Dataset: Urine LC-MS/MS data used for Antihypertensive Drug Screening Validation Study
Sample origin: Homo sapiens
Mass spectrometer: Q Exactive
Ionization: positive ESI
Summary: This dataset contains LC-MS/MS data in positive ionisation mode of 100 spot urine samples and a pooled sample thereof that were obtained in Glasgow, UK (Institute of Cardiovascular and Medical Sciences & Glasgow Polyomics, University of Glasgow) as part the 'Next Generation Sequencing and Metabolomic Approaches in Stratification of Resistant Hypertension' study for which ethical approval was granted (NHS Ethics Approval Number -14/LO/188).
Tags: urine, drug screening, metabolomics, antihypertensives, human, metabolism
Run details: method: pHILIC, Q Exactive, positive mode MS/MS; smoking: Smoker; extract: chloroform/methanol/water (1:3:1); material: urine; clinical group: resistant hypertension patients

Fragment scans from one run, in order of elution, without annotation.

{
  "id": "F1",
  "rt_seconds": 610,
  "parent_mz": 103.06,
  "peaks": [[61.0399,100],[62.0370,31],[62.0431,46]]
}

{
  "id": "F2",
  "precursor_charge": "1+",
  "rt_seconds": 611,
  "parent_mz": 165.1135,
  "peaks": [[54.9981,4],[66.0340,30],[83.0607,6],[93.9223,4],[101.0251,5],[107.0604,100],[119.0300,16],[124.0867,49],[137.0411,20],[142.0464,4],[148.0870,64],[160.0564,5],[165.1142,32]]
}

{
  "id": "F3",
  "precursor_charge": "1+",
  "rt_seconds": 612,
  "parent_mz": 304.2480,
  "peaks": [[53.0023,6],[55.0543,9],[69.0700,69],[111.1165,100],[199.1686,13]]
}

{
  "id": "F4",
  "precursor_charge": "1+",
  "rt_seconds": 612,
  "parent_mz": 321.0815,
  "peaks": [[55.0179,3],[71.0492,6],[85.0286,14],[95.0126,14],[99.0438,37],[127.0380,24],[141.0179,12],[145.0492,100],[167.9482,3]]
}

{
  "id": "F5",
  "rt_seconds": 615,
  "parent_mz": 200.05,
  "peaks": [[56.9652,95],[69.0699,5],[98.9867,6],[112.1208,8],[116.9972,33],[135.0080,100],[140.0131,5],[153.0183,24],[158.0248,18],[159.0187,5],[177.0288,21],[190.1556,4]]
}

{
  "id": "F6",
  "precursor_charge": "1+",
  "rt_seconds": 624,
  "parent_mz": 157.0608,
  "peaks": [[56.0497,4],[56.9650,5],[81.0446,6],[82.0526,40],[83.0607,35],[111.0552,100],[111.0919,15],[130.0656,4],[157.0608,28]]
}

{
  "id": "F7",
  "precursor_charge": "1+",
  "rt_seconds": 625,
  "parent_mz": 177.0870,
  "peaks": [[70.0650,52],[71.0493,100],[88.0761,7],[99.0446,4],[114.0552,7],[131.0816,16],[134.0816,4],[160.0602,10]]
}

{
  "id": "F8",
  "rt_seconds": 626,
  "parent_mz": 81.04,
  "peaks": [[53.9978,36],[54.0342,100]]
}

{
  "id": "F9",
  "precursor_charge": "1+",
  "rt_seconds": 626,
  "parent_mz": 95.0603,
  "peaks": [[53.9977,96],[54.0342,73],[68.0496,14],[95.0608,100]]
}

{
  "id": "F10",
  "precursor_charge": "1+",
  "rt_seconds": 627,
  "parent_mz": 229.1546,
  "peaks": [[58.0655,11],[60.0809,4],[68.0496,3],[70.0649,73],[96.0809,7],[114.0552,5],[114.0910,3],[124.0761,3],[142.0864,29],[229.1531,100]]
}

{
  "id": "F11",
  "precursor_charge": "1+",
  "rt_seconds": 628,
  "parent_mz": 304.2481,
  "peaks": [[53.0027,6],[55.0547,14],[69.0700,81],[83.0850,3],[111.1163,100],[199.1682,13]]
}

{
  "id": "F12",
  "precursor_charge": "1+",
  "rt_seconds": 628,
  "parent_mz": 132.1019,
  "peaks": [[58.0655,4],[69.0334,5],[70.0649,6],[71.0491,3],[86.0959,4],[87.0442,100],[88.0753,6],[114.0914,42],[132.1026,75]]
}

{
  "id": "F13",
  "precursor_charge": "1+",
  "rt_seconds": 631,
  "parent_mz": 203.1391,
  "peaks": [[58.0655,6],[72.0445,10],[98.0601,6],[100.0754,100],[125.1076,3],[126.0916,11],[185.1294,4],[203.1382,42]]
}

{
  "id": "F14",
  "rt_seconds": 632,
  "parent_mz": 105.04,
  "peaks": [[58.0655,37],[59.0687,100]]
}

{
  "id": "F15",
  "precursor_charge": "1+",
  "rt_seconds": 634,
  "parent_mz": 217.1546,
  "peaks": [[56.0499,6],[58.0651,3],[67.0546,8],[84.0811,92],[85.0650,3],[86.0960,3],[114.1282,4],[126.0916,3],[130.0868,11],[130.1221,8],[175.1448,7],[217.1534,100]]
}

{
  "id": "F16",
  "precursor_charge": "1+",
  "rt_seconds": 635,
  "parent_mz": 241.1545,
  "peaks": [[58.0652,29],[70.0650,6],[81.0336,1],[84.0811,13],[98.0960,3],[125.1077,1],[128.1070,3],[171.1135,1],[196.0963,5],[241.1532,100]]
}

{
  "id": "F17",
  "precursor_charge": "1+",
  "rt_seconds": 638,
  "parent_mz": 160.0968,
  "peaks": [[58.0656,14],[70.0649,2],[88.0754,20],[96.0809,1],[100.0754,2],[102.0547,2],[114.0911,2],[160.0968,100]]
}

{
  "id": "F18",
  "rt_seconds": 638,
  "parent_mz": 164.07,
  "peaks": [[61.0108,37],[73.0105,5],[82.0138,4],[87.0441,17],[100.0241,100],[101.0058,3],[118.0346,79],[119.0161,25],[123.0398,19],[141.0512,14],[147.0478,70]]
}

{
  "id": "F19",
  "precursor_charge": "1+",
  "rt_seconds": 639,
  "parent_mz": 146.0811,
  "peaks": [[67.0419,3],[82.0652,69],[100.0754,100],[146.0804,42]]
}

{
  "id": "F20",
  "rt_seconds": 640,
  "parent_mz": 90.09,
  "peaks": [[57.0573,4],[70.0649,11],[72.0810,100],[90.0912,51]]
}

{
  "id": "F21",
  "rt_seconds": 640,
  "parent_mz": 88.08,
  "peaks": [[51.9275,3],[60.0809,5],[66.8953,3],[70.0649,100]]
}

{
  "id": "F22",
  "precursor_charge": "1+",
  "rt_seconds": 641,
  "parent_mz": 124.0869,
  "peaks": [[56.0499,18],[81.0446,7],[82.0525,4],[83.0600,53],[95.0600,5],[96.0684,10],[97.0758,8],[107.0603,4],[109.0633,2],[124.0867,100]]
}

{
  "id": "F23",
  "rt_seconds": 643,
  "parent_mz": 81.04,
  "peaks": [[53.9977,31],[54.0343,100]]
}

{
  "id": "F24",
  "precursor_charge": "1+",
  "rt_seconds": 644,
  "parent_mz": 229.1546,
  "peaks": [[58.0655,10],[60.0809,5],[68.0497,2],[70.0655,65],[96.0808,9],[114.0554,5],[114.0911,3],[124.0760,3],[142.0865,29],[229.1533,100]]
}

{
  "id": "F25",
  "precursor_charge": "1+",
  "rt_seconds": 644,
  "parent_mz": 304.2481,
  "peaks": [[53.0024,8],[55.0544,14],[69.0701,90],[111.1165,100],[199.1687,14]]
}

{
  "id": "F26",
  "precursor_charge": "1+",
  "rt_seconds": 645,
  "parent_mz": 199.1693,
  "peaks": [[53.0026,10],[55.0547,14],[69.0700,100],[111.1164,74]]
}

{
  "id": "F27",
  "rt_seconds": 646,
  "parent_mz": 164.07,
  "peaks": [[61.0108,71],[69.0334,5],[73.0106,11],[82.0138,3],[87.0442,25],[100.0241,29],[101.0054,7],[118.0347,20],[119.0164,32],[123.0405,4],[147.0478,100]]
}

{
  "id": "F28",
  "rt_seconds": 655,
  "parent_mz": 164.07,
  "peaks": [[61.0108,40],[73.0105,4],[82.0138,7],[87.0442,15],[100.0241,100],[101.0058,3],[118.0347,89],[119.0163,20],[123.0402,18],[141.0512,11],[147.0478,55]]
}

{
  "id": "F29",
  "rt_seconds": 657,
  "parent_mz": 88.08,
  "peaks": [[53.0389,2],[70.0650,48],[71.0605,8],[88.0760,100]]
}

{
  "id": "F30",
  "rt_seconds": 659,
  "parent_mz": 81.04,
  "peaks": [[53.9976,26],[54.0342,100],[64.0700,3]]
}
